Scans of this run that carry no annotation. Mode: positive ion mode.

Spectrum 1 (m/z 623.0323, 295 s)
1. 393.970 23
2. 413.976 14
3. 415.973 13
4. 455.989 17
5. 475.994 24
6. 477.989 42
7. 540.006 100
8. 541.006 12
9. 558.017 33
10. 623.033 94

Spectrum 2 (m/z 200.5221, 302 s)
1. 114.025 7
2. 131.048 16
3. 139.955 7
4. 141.042 7
5. 144.055 27
6. 145.064 37
7. 145.104 6
8. 158.070 18
9. 173.097 100
10. 183.096 7

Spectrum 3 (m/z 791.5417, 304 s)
1. 149.134 17
2. 150.136 26
3. 257.223 22
4. 275.238 39
5. 285.218 19
6. 303.233 20
7. 350.269 100
8. 351.273 31
9. 396.274 91
10. 397.277 33

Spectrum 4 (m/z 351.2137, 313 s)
1. 133.104 10
2. 160.089 6
3. 187.030 10
4. 205.043 10
5. 211.095 33
6. 284.916 7
7. 315.176 7
8. 317.112 7
9. 349.165 7
10. 351.213 100

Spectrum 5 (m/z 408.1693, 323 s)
1. 121.030 34
2. 149.061 100
3. 167.070 10
4. 195.101 7
5. 217.086 11
6. 259.048 45
7. 287.080 20
8. 297.101 7
9. 315.111 46
10. 316.117 7

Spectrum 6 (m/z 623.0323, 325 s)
1. 331.954 12
2. 393.970 20
3. 413.976 12
4. 415.973 15
5. 455.988 18
6. 475.994 18
7. 477.990 37
8. 540.006 100
9. 558.018 35
10. 623.032 87

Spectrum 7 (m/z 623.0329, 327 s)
1. 331.954 11
2. 393.970 21
3. 413.976 14
4. 415.970 15
5. 455.987 18
6. 475.992 23
7. 477.989 36
8. 540.005 100
9. 558.016 34
10. 623.030 90

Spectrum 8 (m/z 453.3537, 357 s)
1. 105.071 3
2. 113.136 4
3. 123.117 4
4. 155.009 6
5. 282.276 13
6. 313.273 100
7. 314.278 20
8. 335.186 5
9. 399.231 5
10. 453.353 72

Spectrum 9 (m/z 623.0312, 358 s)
1. 393.971 20
2. 413.977 13
3. 415.973 16
4. 455.986 19
5. 475.993 19
6. 477.988 32
7. 540.005 100
8. 541.007 11
9. 558.016 33
10. 623.033 100

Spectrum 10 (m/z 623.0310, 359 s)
1. 393.970 23
2. 413.976 16
3. 415.969 13
4. 455.988 19
5. 475.994 21
6. 477.989 42
7. 540.007 97
8. 541.008 14
9. 558.014 34
10. 623.033 100

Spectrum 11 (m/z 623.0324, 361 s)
1. 331.954 12
2. 393.972 23
3. 413.977 13
4. 415.972 15
5. 455.988 20
6. 475.993 29
7. 477.991 36
8. 540.006 100
9. 558.017 33
10. 623.033 100

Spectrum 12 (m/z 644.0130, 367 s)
1. 152.081 7
2. 189.124 37
3. 206.129 81
4. 221.117 10
5. 233.069 9
6. 317.208 11
7. 333.177 9
8. 334.210 6
9. 335.219 100
10. 351.185 7

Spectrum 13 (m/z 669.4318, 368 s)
1. 145.023 6
2. 174.061 7
3. 227.103 13
4. 228.110 100
5. 229.113 10
6. 245.112 14
7. 339.190 7
8. 340.191 6
9. 357.198 9
10. 622.027 6

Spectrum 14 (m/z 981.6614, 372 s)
1. 217.082 25
2. 229.079 100
3. 230.080 9
4. 339.186 59
5. 340.195 15
6. 351.178 11
7. 357.203 89
8. 527.267 11
9. 539.266 15
10. 649.379 13

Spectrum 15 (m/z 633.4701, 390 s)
1. 207.099 25
2. 208.108 4
3. 317.206 6
4. 318.209 1
5. 319.224 100
6. 320.229 20
7. 321.228 2
8. 337.233 6
9. 341.207 2
10. 353.196 1

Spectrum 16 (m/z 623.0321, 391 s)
1. 393.971 20
2. 413.975 16
3. 415.970 14
4. 455.985 22
5. 475.993 22
6. 477.992 42
7. 540.006 100
8. 541.009 13
9. 558.016 31
10. 623.032 98

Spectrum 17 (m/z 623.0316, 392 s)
1. 331.953 14
2. 393.968 25
3. 413.977 14
4. 415.971 12
5. 455.988 21
6. 475.994 24
7. 477.988 37
8. 540.006 100
9. 558.014 33
10. 623.032 85

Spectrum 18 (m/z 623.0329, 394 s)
1. 331.954 15
2. 393.970 21
3. 413.977 18
4. 415.973 19
5. 455.986 22
6. 475.994 23
7. 477.989 40
8. 540.006 100
9. 558.018 36
10. 623.031 97

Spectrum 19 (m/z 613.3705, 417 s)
1. 137.131 9
2. 177.114 17
3. 247.089 10
4. 284.329 22
5. 285.334 14
6. 369.311 18
7. 415.254 36
8. 433.303 9
9. 581.388 10
10. 613.371 100

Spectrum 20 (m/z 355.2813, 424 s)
1. 100.116 5
2. 149.065 2
3. 173.084 1
4. 238.259 1
5. 296.328 47
6. 297.331 8
7. 328.323 1
8. 338.377 100
9. 339.380 22
10. 355.280 57

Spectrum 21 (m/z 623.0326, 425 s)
1. 331.954 13
2. 393.969 25
3. 413.976 20
4. 415.973 17
5. 455.986 21
6. 475.992 24
7. 477.988 39
8. 540.007 100
9. 558.017 36
10. 623.031 95

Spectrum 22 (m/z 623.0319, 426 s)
1. 393.970 25
2. 413.975 16
3. 415.971 16
4. 455.986 18
5. 475.993 21
6. 477.989 38
7. 540.006 100
8. 541.008 14
9. 558.015 40
10. 623.033 85

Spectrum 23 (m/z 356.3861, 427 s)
1. 95.089 5
2. 100.111 4
3. 296.332 17
4. 297.334 11
5. 311.289 5
6. 338.376 100
7. 339.381 29
8. 354.373 7
9. 354.411 11
10. 356.386 20

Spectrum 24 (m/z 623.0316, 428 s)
1. 331.955 14
2. 393.970 25
3. 413.976 17
4. 415.971 16
5. 455.988 30
6. 475.993 30
7. 477.988 50
8. 540.005 100
9. 558.016 45
10. 623.032 99

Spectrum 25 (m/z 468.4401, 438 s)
1. 102.093 20
2. 123.118 6
3. 311.294 58
4. 312.294 13
5. 328.320 21
6. 329.321 5
7. 368.350 100
8. 369.355 12
9. 412.377 4
10. 468.436 30

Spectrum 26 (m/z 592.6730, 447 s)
1. 133.105 2
2. 137.100 1
3. 147.119 2
4. 175.142 2
5. 176.147 1
6. 279.232 1
7. 340.382 2
8. 576.527 2
9. 590.669 2
10. 592.673 100

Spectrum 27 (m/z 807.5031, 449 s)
1. 111.082 2
2. 184.074 40
3. 185.044 14
4. 186.049 4
5. 343.219 3
6. 455.186 2
7. 487.265 100
8. 488.270 32
9. 489.277 4
10. 807.507 25

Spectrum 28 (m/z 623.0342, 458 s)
1. 393.971 27
2. 413.978 14
3. 415.972 15
4. 455.987 17
5. 475.993 29
6. 477.988 49
7. 540.006 98
8. 541.008 14
9. 558.019 42
10. 623.032 100

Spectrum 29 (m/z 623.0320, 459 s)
1. 393.966 26
2. 413.977 19
3. 415.971 18
4. 455.989 22
5. 475.994 24
6. 477.989 46
7. 540.006 100
8. 541.007 12
9. 558.015 33
10. 623.032 97

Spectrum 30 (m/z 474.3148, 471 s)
1. 133.106 6
2. 195.097 6
3. 250.063 58
4. 251.066 6
5. 306.125 87
6. 307.131 22
7. 362.186 100
8. 363.194 17
9. 418.253 10
10. 419.248 6

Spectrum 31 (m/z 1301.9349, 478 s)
1. 375.303 1
2. 449.301 100
3. 450.305 30
4. 451.309 6
5. 467.311 29
6. 468.317 10
7. 469.318 2
8. 490.327 3
9. 875.616 4
10. 876.618 3

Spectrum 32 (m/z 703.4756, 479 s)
1. 209.116 54
2. 335.218 73
3. 351.178 64
4. 463.264 54
5. 486.298 74
6. 503.303 51
7. 527.295 100
8. 597.378 70
9. 615.386 86
10. 616.386 60

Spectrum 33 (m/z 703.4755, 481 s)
1. 184.072 34
2. 263.124 36
3. 335.147 26
4. 446.261 35
5. 463.266 59
6. 487.266 100
7. 488.269 31
8. 557.341 24
9. 575.352 46
10. 615.391 28

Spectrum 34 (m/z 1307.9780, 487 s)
1. 377.319 2
2. 451.317 100
3. 452.321 29
4. 453.323 5
5. 469.327 24
6. 470.331 7
7. 492.343 1
8. 879.647 11
9. 880.651 7
10. 881.654 2

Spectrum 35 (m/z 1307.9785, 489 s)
1. 377.325 1
2. 451.317 100
3. 452.321 33
4. 453.325 5
5. 469.328 26
6. 470.330 9
7. 471.326 3
8. 492.339 2
9. 879.648 3
10. 880.646 3

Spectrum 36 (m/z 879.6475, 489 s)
1. 174.116 2
2. 283.014 4
3. 294.217 3
4. 377.321 2
5. 451.258 4
6. 451.317 100
7. 452.320 24
8. 453.327 7
9. 469.328 10
10. 522.270 3

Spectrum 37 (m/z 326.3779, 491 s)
1. 95.089 15
2. 117.054 6
3. 125.138 6
4. 215.194 6
5. 240.180 7
6. 259.230 5
7. 278.966 6
8. 326.375 100

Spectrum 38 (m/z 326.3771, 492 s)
1. 97.069 15
2. 107.090 14
3. 156.173 8
4. 163.147 8
5. 201.188 9
6. 256.260 14
7. 285.278 22
8. 303.296 8
9. 324.326 11
10. 326.374 100

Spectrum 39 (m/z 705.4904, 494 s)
1. 184.074 56
2. 207.099 27
3. 263.126 36
4. 423.233 25
5. 463.264 96
6. 487.267 100
7. 488.269 28
8. 557.345 32
9. 575.354 68
10. 617.402 44

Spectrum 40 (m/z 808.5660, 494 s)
1. 184.073 44
2. 201.037 94
3. 203.053 74
4. 312.118 31
5. 313.122 33
6. 346.272 78
7. 416.314 60
8. 430.328 40
9. 609.381 28
10. 808.559 100

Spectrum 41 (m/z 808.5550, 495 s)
1. 146.983 31
2. 184.073 56
3. 201.039 84
4. 203.052 85
5. 312.115 32
6. 313.127 34
7. 346.271 69
8. 416.312 67
9. 430.324 39
10. 808.562 100

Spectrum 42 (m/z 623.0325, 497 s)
1. 393.970 24
2. 413.976 14
3. 415.973 16
4. 455.987 19
5. 475.995 25
6. 477.989 36
7. 540.006 93
8. 558.013 35
9. 620.704 45
10. 623.033 100

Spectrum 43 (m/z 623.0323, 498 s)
1. 393.970 23
2. 415.972 19
3. 455.986 18
4. 475.995 25
5. 477.987 45
6. 540.008 100
7. 541.011 15
8. 558.013 27
9. 620.704 45
10. 623.033 94

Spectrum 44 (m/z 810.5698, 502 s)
1. 201.037 92
2. 202.044 32
3. 203.053 67
4. 348.286 53
5. 418.329 46
6. 432.344 35
7. 582.361 36
8. 664.404 98
9. 665.404 35
10. 810.570 100

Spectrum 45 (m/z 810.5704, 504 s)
1. 184.074 60
2. 201.037 89
3. 203.053 59
4. 312.116 36
5. 348.288 51
6. 418.327 47
7. 432.345 43
8. 610.389 30
9. 664.402 54
10. 810.573 100

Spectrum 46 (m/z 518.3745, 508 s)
1. 249.067 11
2. 305.130 30
3. 306.135 7
4. 307.141 3
5. 361.193 100
6. 362.194 21
7. 417.254 34
8. 418.254 9
9. 473.314 11
10. 474.321 3

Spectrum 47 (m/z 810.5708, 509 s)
1. 146.982 26
2. 184.074 44
3. 340.392 7
4. 348.287 8
5. 354.408 27
6. 384.159 9
7. 666.416 100
8. 667.422 51
9. 668.418 9
10. 810.569 20

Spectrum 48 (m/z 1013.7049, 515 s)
1. 149.135 17
2. 429.377 23
3. 477.371 26
4. 559.447 100
5. 560.459 32
6. 605.455 89
7. 606.458 27
8. 700.450 16
9. 925.608 24
10. 1011.682 21

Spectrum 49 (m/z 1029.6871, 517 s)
1. 303.233 100
2. 335.217 22
3. 629.365 21
4. 665.465 21
5. 666.481 26
6. 853.509 22
7. 941.592 40
8. 942.603 42
9. 943.613 22
10. 1029.694 56

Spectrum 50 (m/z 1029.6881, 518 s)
1. 303.231 100
2. 335.217 22
3. 629.373 20
4. 665.478 27
5. 781.494 20
6. 853.507 22
7. 941.593 61
8. 942.604 42
9. 943.611 21
10. 1029.686 58

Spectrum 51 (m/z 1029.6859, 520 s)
1. 317.209 26
2. 335.220 27
3. 571.356 26
4. 613.370 27
5. 629.366 41
6. 757.484 26
7. 941.595 89
8. 942.603 55
9. 943.609 29
10. 1029.688 100

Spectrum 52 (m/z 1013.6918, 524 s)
1. 269.227 18
2. 313.216 19
3. 335.220 19
4. 477.372 28
5. 559.452 100
6. 560.460 33
7. 605.456 76
8. 606.461 44
9. 925.608 33
10. 1013.690 43

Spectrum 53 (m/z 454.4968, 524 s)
1. 142.123 2
2. 200.236 4
3. 282.314 7
4. 283.255 2
5. 283.316 2
6. 300.325 100
7. 301.329 17
8. 302.331 2
9. 340.388 3
10. 452.518 75

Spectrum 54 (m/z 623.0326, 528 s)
1. 393.970 15
2. 413.977 13
3. 455.986 14
4. 475.993 25
5. 477.989 41
6. 540.006 92
7. 541.009 14
8. 558.017 27
9. 620.706 80
10. 623.033 100

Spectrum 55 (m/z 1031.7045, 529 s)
1. 303.231 26
2. 335.217 29
3. 461.247 26
4. 491.306 26
5. 629.365 30
6. 643.375 27
7. 733.466 68
8. 943.620 90
9. 944.615 39
10. 1031.696 100

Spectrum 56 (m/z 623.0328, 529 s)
1. 393.969 21
2. 413.976 18
3. 455.990 22
4. 475.992 28
5. 477.989 35
6. 540.006 100
7. 541.012 15
8. 558.016 29
9. 620.705 78
10. 623.032 98

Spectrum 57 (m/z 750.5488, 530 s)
1. 95.088 14
2. 135.118 15
3. 184.073 20
4. 213.161 10
5. 265.258 9
6. 354.408 10
7. 589.553 13
8. 605.554 19
9. 606.547 27
10. 750.554 100

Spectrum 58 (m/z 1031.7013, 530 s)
1. 303.230 33
2. 733.463 100
3. 734.474 30
4. 741.454 13
5. 755.479 15
6. 781.492 10
7. 853.578 9
8. 903.593 11
9. 943.607 16
10. 1031.703 42

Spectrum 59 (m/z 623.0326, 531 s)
1. 393.971 23
2. 413.976 14
3. 415.972 15
4. 455.988 21
5. 475.993 21
6. 477.988 42
7. 540.005 100
8. 558.014 33
9. 620.704 83
10. 623.030 100

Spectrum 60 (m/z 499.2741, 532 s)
1. 199.124 5
2. 203.142 8
3. 219.176 35
4. 240.267 6
5. 284.327 8
6. 300.328 5
7. 496.555 11
8. 497.401 7
9. 497.568 8
10. 499.274 100

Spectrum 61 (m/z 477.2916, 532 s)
1. 105.073 4
2. 147.120 5
3. 251.041 6
4. 253.041 100
5. 254.043 12
6. 271.050 6
7. 309.100 45
8. 310.106 11
9. 363.169 6
10. 365.157 16

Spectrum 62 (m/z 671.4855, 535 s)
1. 207.098 17
2. 209.114 8
3. 337.271 10
4. 418.268 6
5. 431.280 13
6. 542.388 7
7. 543.364 100
8. 544.370 31
9. 583.401 20
10. 671.495 9

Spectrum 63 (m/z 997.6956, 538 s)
1. 335.218 50
2. 597.369 29
3. 739.475 38
4. 757.485 74
5. 781.495 43
6. 799.523 29
7. 869.593 39
8. 909.602 78
9. 910.608 55
10. 997.701 100

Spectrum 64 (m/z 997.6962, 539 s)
1. 335.220 41
2. 757.477 37
3. 779.503 48
4. 781.484 38
5. 821.522 49
6. 907.593 44
7. 909.596 100
8. 910.607 76
9. 995.671 56
10. 997.690 97

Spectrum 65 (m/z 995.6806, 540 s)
1. 335.218 82
2. 757.488 70
3. 779.501 51
4. 781.495 68
5. 869.575 54
6. 907.598 84
7. 908.584 57
8. 909.612 100
9. 910.620 69
10. 995.679 78

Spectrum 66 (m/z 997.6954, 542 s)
1. 335.224 29
2. 445.251 32
3. 669.405 28
4. 757.486 31
5. 782.495 28
6. 867.559 30
7. 869.582 34
8. 909.607 56
9. 995.694 52
10. 997.697 100

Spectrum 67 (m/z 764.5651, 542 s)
1. 164.009 5
2. 184.074 93
3. 185.072 6
4. 186.081 6
5. 236.150 12
6. 456.364 6
7. 474.378 13
8. 576.509 9
9. 750.582 12
10. 764.565 100

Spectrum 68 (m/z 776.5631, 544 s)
1. 184.071 2
2. 346.273 1
3. 463.217 1
4. 496.349 1
5. 521.370 1
6. 596.506 1
7. 614.517 1
8. 758.552 1
9. 774.888 2
10. 776.565 100

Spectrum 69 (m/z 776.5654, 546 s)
1. 184.076 14
2. 263.234 8
3. 407.192 8
4. 463.289 28
5. 521.378 15
6. 522.391 8
7. 774.566 9
8. 774.609 8
9. 774.869 24
10. 776.565 100

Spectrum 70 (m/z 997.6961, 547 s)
1. 335.221 31
2. 669.399 30
3. 803.506 38
4. 821.517 100
5. 822.522 59
6. 891.595 41
7. 892.597 26
8. 909.607 95
9. 910.609 46
10. 997.695 37

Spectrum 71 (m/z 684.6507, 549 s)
1. 252.266 9
2. 264.267 44
3. 265.255 21
4. 282.278 100
5. 283.281 17
6. 300.289 41
7. 301.294 13
8. 648.625 16
9. 666.640 30
10. 667.648 20

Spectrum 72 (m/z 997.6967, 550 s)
1. 335.219 38
2. 669.398 40
3. 757.487 30
4. 763.476 37
5. 781.488 100
6. 782.493 54
7. 821.517 46
8. 909.606 92
9. 910.609 66
10. 997.695 51

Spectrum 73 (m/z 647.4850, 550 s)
1. 153.049 29
2. 335.223 40
3. 335.254 44
4. 407.271 64
5. 463.341 37
6. 518.398 69
7. 519.370 72
8. 520.376 32
9. 559.398 100
10. 560.397 71

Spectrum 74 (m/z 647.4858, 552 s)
1. 195.104 3
2. 207.099 11
3. 253.109 3
4. 263.129 15
5. 313.270 4
6. 373.252 4
7. 519.362 100
8. 520.310 3
9. 520.361 22
10. 521.359 4

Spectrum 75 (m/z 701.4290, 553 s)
1. 109.104 6
2. 135.083 6
3. 139.107 4
4. 171.120 5
5. 173.117 4
6. 181.126 4
7. 325.272 4
8. 563.503 13
9. 564.501 4
10. 701.429 100

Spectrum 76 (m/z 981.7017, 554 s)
1. 711.481 29
2. 724.486 27
3. 741.498 59
4. 742.499 28
5. 781.525 50
6. 875.594 34
7. 876.618 26
8. 893.613 100
9. 894.615 56
10. 981.698 64

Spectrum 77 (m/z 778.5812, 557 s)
1. 147.120 1
2. 184.075 1
3. 349.212 1
4. 496.321 1
5. 598.504 2
6. 706.629 3
7. 707.629 3
8. 708.642 1
9. 775.889 1
10. 778.581 100

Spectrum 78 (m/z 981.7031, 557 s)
1. 669.470 36
2. 701.467 34
3. 741.498 90
4. 742.493 38
5. 765.492 62
6. 835.579 49
7. 853.582 100
8. 854.590 55
9. 893.608 85
10. 981.701 74

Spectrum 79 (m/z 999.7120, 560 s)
1. 335.219 33
2. 627.384 26
3. 645.394 21
4. 739.481 33
5. 757.484 26
6. 823.528 34
7. 893.610 36
8. 911.622 100
9. 912.620 60
10. 999.712 51

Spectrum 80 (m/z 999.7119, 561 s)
1. 265.138 21
2. 335.216 30
3. 493.276 21
4. 645.393 26
5. 781.486 32
6. 823.532 27
7. 893.613 27
8. 911.625 100
9. 912.621 52
10. 999.708 73

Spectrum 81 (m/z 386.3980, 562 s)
1. 282.315 67
2. 283.316 16
3. 284.330 100
4. 285.334 11
5. 300.325 95
6. 301.329 19
7. 338.375 4
8. 368.388 18
9. 369.391 4
10. 386.396 4

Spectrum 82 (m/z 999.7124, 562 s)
1. 605.359 32
2. 629.365 50
3. 669.399 58
4. 757.485 48
5. 781.485 57
6. 783.502 36
7. 869.579 39
8. 911.624 100
9. 912.627 65
10. 999.716 87

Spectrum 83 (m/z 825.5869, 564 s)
1. 335.215 21
2. 513.348 22
3. 545.346 20
4. 585.379 16
5. 635.456 15
6. 696.483 17
7. 737.501 100
8. 738.505 61
9. 808.579 21
10. 825.589 46

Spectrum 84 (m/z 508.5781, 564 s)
1. 177.099 2
2. 256.298 4
3. 287.173 3
4. 338.380 9
5. 339.384 4
6. 340.401 4
7. 356.389 28
8. 357.395 2
9. 506.570 4
10. 508.578 100

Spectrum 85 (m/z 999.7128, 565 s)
1. 589.333 58
2. 629.367 100
3. 630.368 45
4. 741.459 57
5. 742.459 40
6. 783.496 39
7. 853.583 33
8. 871.589 48
9. 911.625 43
10. 999.710 70

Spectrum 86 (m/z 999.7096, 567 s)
1. 589.338 40
2. 629.376 55
3. 725.488 40
4. 743.463 48
5. 869.575 40
6. 871.591 51
7. 909.609 100
8. 910.621 46
9. 997.698 88
10. 999.707 67

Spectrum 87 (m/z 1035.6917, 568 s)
1. 137.099 5
2. 189.169 5
3. 233.229 5
4. 411.215 10
5. 592.673 6
6. 733.466 100
7. 734.386 6
8. 734.465 44
9. 735.473 16
10. 901.741 8

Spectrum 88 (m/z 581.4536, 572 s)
1. 268.302 8
2. 282.276 11
3. 295.290 7
4. 296.331 13
5. 300.325 28
6. 301.209 22
7. 324.359 9
8. 562.634 7
9. 578.654 100
10. 579.648 46

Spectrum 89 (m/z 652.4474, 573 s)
1. 383.140 11
2. 439.201 38
3. 495.264 100
4. 496.267 24
5. 551.328 50
6. 552.334 19
7. 607.388 24
8. 648.752 9
9. 649.740 21
10. 650.739 10

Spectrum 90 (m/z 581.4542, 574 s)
1. 239.237 8
2. 282.280 23
3. 296.324 10
4. 300.326 40
5. 301.213 21
6. 301.337 7
7. 303.229 11
8. 564.537 8
9. 578.655 100
10. 579.657 67

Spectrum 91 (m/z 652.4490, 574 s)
1. 439.205 30
2. 440.202 11
3. 495.267 100
4. 496.263 46
5. 551.327 56
6. 552.328 22
7. 608.396 11
8. 648.733 22
9. 649.743 64
10. 650.741 10

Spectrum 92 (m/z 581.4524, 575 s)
1. 270.313 8
2. 282.279 23
3. 284.329 7
4. 296.323 10
5. 297.343 10
6. 300.322 38
7. 312.362 6
8. 324.361 10
9. 578.657 100
10. 579.629 50

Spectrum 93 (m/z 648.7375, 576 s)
1. 191.111 2
2. 229.191 2
3. 326.374 4
4. 328.354 3
5. 340.392 6
6. 352.389 3
7. 592.668 2
8. 646.704 6
9. 646.743 8
10. 648.734 100

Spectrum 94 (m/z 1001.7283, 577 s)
1. 517.280 28
2. 605.364 34
3. 699.457 28
4. 719.461 29
5. 783.503 39
6. 853.588 28
7. 871.589 42
8. 873.600 38
9. 913.639 69
10. 1001.735 100

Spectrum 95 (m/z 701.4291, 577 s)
1. 113.094 5
2. 119.087 6
3. 173.121 6
4. 177.123 4
5. 178.165 6
6. 386.956 5
7. 543.370 4
8. 563.497 5
9. 603.514 4
10. 701.430 100

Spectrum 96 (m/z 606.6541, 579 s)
1. 267.266 8
2. 296.332 15
3. 300.327 4
4. 310.341 5
5. 323.327 10
6. 328.362 9
7. 352.401 6
8. 356.396 5
9. 604.627 4
10. 606.655 100

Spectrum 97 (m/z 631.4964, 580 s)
1. 362.187 4
2. 418.249 22
3. 419.254 4
4. 474.312 100
5. 475.314 27
6. 530.374 82
7. 531.375 27
8. 532.373 6
9. 586.435 54
10. 587.441 22

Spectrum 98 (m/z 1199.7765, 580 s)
1. 537.599 10
2. 608.412 27
3. 609.419 14
4. 615.520 9
5. 731.394 8
6. 732.419 12
7. 1196.760 9
8. 1197.756 23
9. 1197.832 10
10. 1199.777 100

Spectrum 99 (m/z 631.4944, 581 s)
1. 362.189 5
2. 418.250 23
3. 419.253 6
4. 474.312 100
5. 475.316 32
6. 530.375 74
7. 531.377 23
8. 532.380 5
9. 586.438 35
10. 587.441 15

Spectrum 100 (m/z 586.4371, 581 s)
1. 324.205 3
2. 362.185 19
3. 418.249 45
4. 419.252 8
5. 474.312 100
6. 475.313 25
7. 476.316 4
8. 530.377 29
9. 531.378 13
10. 586.436 6

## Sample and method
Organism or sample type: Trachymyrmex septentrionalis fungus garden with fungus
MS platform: maXis
Method: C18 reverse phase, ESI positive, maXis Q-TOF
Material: fungus garden
Strain: JKS1884
Extract: dichloromethane-methanol 2:1
Study: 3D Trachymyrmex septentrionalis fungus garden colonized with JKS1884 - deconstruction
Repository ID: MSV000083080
